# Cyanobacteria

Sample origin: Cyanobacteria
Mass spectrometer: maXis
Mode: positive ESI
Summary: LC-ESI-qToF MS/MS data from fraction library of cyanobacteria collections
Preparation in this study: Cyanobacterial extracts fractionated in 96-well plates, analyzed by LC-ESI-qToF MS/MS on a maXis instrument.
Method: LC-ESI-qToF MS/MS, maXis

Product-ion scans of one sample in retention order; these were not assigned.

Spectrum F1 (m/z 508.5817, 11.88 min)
mass	508.580	506.541	506.466	502.545	441.299	440.164	439.143	438.226	372.994	371.162	304.972	289.796	287.136	284.301	271.316	256.262	254.278	254.246	240.277	226.950	226.251	158.969
I	100	9	5	4	4	4	8	6	5	7	4	4	4	5	4	4	4	4	5	4	5	6

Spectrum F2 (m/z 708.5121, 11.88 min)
mass	708.512	705.488	665.471	664.461	663.457	608.393	607.397	552.329	551.332	496.266	495.266	440.211	439.211	438.158	363.170	362.927	270.986	226.957	216.928	203.185	200.960	161.134
I	68	22	14	32	100	16	16	14	35	22	84	15	27	17	14	21	13	20	15	12	13	13

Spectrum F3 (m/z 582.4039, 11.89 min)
mass	582.401	580.640	580.355	579.466	556.876	545.550	538.584	537.584	536.578	502.512	492.551	457.343	382.234	328.938	315.163	309.878	294.949	282.317	258.280	254.280	174.935	159.142
I	23	18	11	12	10	10	12	55	100	14	12	10	10	9	9	10	11	25	10	14	10	10

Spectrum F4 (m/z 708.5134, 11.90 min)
mass	708.512	706.501	706.465	665.459	664.461	663.453	639.419	608.398	607.391	552.335	551.329	497.275	496.270	495.270	495.197	494.574	440.209	439.208	430.907	383.143	226.945	109.108
I	91	9	6	8	34	81	6	13	24	24	68	10	42	100	5	6	6	13	7	7	6	5

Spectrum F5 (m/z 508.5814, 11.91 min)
mass	508.585	506.562	506.523	469.330	467.510	466.509	465.260	463.227	440.945	437.232	407.912	384.201	372.176	371.166	331.035	301.181	286.321	284.299	256.262	226.950	226.251	146.120
I	100	9	8	5	5	7	5	5	5	5	6	6	7	11	6	7	5	5	5	8	6	5

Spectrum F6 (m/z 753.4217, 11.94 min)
mass	751.492	712.393	711.392	710.380	709.393	687.445	686.444	686.129	685.438	678.487	663.463	521.376	498.888	449.410	430.914	425.276	372.913	362.932	265.965	242.925	226.952	158.966
I	10	10	10	11	9	10	55	9	100	10	8	11	8	8	8	9	8	9	9	10	20	13

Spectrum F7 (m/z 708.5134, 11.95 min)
mass	708.509	665.456	664.453	663.452	608.392	607.389	553.331	552.328	551.325	497.267	496.267	495.264	440.207	439.201	383.139
I	67	7	33	73	8	19	4	18	55	7	40	100	10	21	5

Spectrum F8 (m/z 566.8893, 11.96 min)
mass	565.363	565.321	563.353	529.836	523.573	521.584	520.577	498.922	478.528	430.912	429.928	364.940	362.993	362.928	359.920	301.178	294.942	261.039	227.040	226.949	158.965	95.085
I	9	11	8	12	7	8	17	8	8	24	7	14	8	64	8	8	25	11	8	100	28	8

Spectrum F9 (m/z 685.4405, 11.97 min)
mass	685.431
I	100

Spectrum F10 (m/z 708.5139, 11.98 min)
mass	708.504	665.451	664.450	663.445	608.394	607.382	553.329	552.325	551.324	497.270	496.265	495.261	440.203	439.198	383.135
I	88	8	30	77	8	16	4	16	52	4	39	100	6	29	6

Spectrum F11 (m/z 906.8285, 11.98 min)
mass	904.562	903.555	771.850	770.844	702.857	635.282	634.871	554.518	534.268	498.899	431.908	430.910	362.923	305.155	261.140	245.102	243.940	241.174	227.951	226.949	184.974	158.962
I	9	19	10	27	10	12	26	9	9	10	13	10	18	9	10	10	9	12	13	100	9	15

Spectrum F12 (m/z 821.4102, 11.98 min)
mass	817.511	776.845	689.465	687.524	687.436	686.427	685.425	585.625	522.601	496.338	494.560	452.781	443.169	419.238	314.212	270.979	226.950	163.117	162.126	161.106	158.087	157.082
I	10	9	10	9	27	54	100	11	10	10	10	10	9	10	9	12	39	15	18	27	9	10

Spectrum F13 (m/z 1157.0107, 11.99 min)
mass	1072.898	1038.780	955.280	825.963	686.415	685.433	634.868	607.415	593.337	498.896	496.570	495.564	494.560	430.894	427.889	379.106	372.086	362.917	336.927	226.949	158.959	90.969
I	5	4	4	5	5	9	6	4	4	21	12	32	100	7	5	4	4	8	5	19	6	4

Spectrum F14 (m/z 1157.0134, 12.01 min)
mass	1157.001	1154.253	1018.918	981.326	968.846	922.707	851.842	685.422	498.896	496.572	495.565	494.842	494.563	494.196	491.492	431.931	430.909	362.933	294.932	227.948	226.952	158.966
I	13	6	5	6	6	6	6	10	11	10	38	6	100	6	5	6	8	10	6	5	25	11

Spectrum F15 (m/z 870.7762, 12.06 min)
mass	868.553	806.628	732.878	702.879	685.440	677.879	634.888	577.353	566.893	543.393	498.902	430.914	403.337	378.890	362.942	333.137	226.951	212.164	211.205	207.955	158.963	145.104
I	9	8	8	13	9	8	10	9	14	10	28	31	9	10	11	8	100	8	8	9	16	9

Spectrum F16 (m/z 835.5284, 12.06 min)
mass	748.750	702.866	700.054	686.435	634.873	632.090	569.000	566.894	499.919	498.902	430.912	405.262	362.927	301.160	294.931	228.961	227.952	226.952	203.108	173.079	158.961	135.122
I	8	16	7	11	15	7	8	27	8	11	27	9	29	8	9	8	12	100	8	21	45	8

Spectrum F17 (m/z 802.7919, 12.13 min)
mass	800.614	799.478	798.518	741.565	634.883	601.217	566.878	549.407	541.940	498.898	449.336	446.884	430.909	420.873	362.928	357.143	256.959	227.954	226.950	158.963	142.944	137.113
I	14	10	8	9	16	9	11	9	8	24	9	9	31	10	18	9	8	8	100	46	11	10

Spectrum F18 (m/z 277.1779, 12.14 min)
mass	277.177	275.227	275.129	275.099	239.037	235.133	219.148	217.099	188.109	122.056	113.059
I	100	7	9	16	8	8	10	7	7	8	8

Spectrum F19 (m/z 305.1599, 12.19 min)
mass	305.160	303.152	302.182	262.034	246.089	181.954	127.982
I	100	18	7	7	10	7	10

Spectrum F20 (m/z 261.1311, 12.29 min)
mass	261.132	259.123	259.023	167.143
I	100	5	5	5

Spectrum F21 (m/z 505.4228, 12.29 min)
mass	505.424	503.539	503.440	503.388	502.303	491.275	463.243	439.144	437.242	437.146	436.874	388.853	381.202	369.156	301.177	295.317	256.303	256.270	227.947	184.913	184.884	158.965
I	100	25	25	25	25	25	29	53	54	32	25	29	28	23	81	27	23	41	24	25	45	38

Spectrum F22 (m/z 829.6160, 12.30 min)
mass	829.618	827.735	827.604	827.538	826.659	825.673	756.547	692.843	624.855	575.414	574.408	573.484	573.413	556.849	551.437	545.121	498.896	362.929	279.196	226.954	216.934	158.963
I	100	13	19	10	9	15	11	11	12	16	29	11	64	9	11	9	10	12	28	30	10	15

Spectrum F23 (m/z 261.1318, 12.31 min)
mass	261.132	259.156	259.121	224.950	190.981	189.984	188.973	156.075
I	100	6	6	5	5	6	6	5

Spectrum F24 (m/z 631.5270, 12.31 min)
mass	631.529	629.401	624.194	564.395	563.573	498.900	466.532	431.913	430.913	366.404	362.928	346.245	276.166	275.161	273.856	259.214	227.954	226.951	158.965	149.101	147.998	109.099
I	11	13	14	11	12	23	14	11	61	11	49	14	15	91	11	12	18	100	39	11	11	12

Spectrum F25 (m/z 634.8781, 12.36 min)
mass	632.528	631.526	631.431	566.885	536.302	510.570	498.903	461.242	430.914	362.925	294.943	276.164	275.157	270.316	256.273	247.171	242.880	227.960	226.953	216.944	158.963	101.048
I	9	11	9	10	9	12	9	10	68	54	10	12	35	9	10	8	9	10	100	9	65	8

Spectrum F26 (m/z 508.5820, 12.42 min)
mass	508.583	506.808	506.580	506.529	505.508	492.552	470.328	466.499	465.536	463.426	462.090	446.994	437.234	423.130	422.713	343.123	284.342	268.289	242.301	237.005	226.948	158.970
I	100	4	5	4	4	5	5	4	4	5	4	4	5	5	5	4	4	4	6	6	4	5

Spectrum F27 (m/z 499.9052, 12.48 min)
mass	498.395	498.315	497.831	497.584	497.325	497.272	496.569	430.917	391.298	366.934	362.926	294.949	292.957	227.957	226.951	184.895	182.898	173.051	160.831	158.964	129.989	90.974
I	4	6	4	10	6	6	21	6	4	4	17	5	5	8	100	6	5	4	6	25	5	5

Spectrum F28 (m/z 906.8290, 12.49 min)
mass	904.566	903.560	838.840	771.850	770.850	702.867	634.881	625.261	624.249	581.281	566.888	565.238	538.260	537.245	522.607	498.901	430.912	362.930	294.936	227.949	226.952	158.965
I	24	20	7	12	9	22	26	12	8	6	19	9	11	7	10	15	33	30	13	12	100	26

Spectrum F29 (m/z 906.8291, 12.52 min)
mass	904.568	903.570	838.847	772.871	770.850	703.856	702.877	635.892	634.878	625.290	625.258	576.287	566.891	565.241	538.245	498.900	430.916	363.931	362.927	294.944	226.951	158.966
I	23	16	10	10	29	11	26	8	26	8	8	9	18	14	9	11	49	8	30	11	100	19
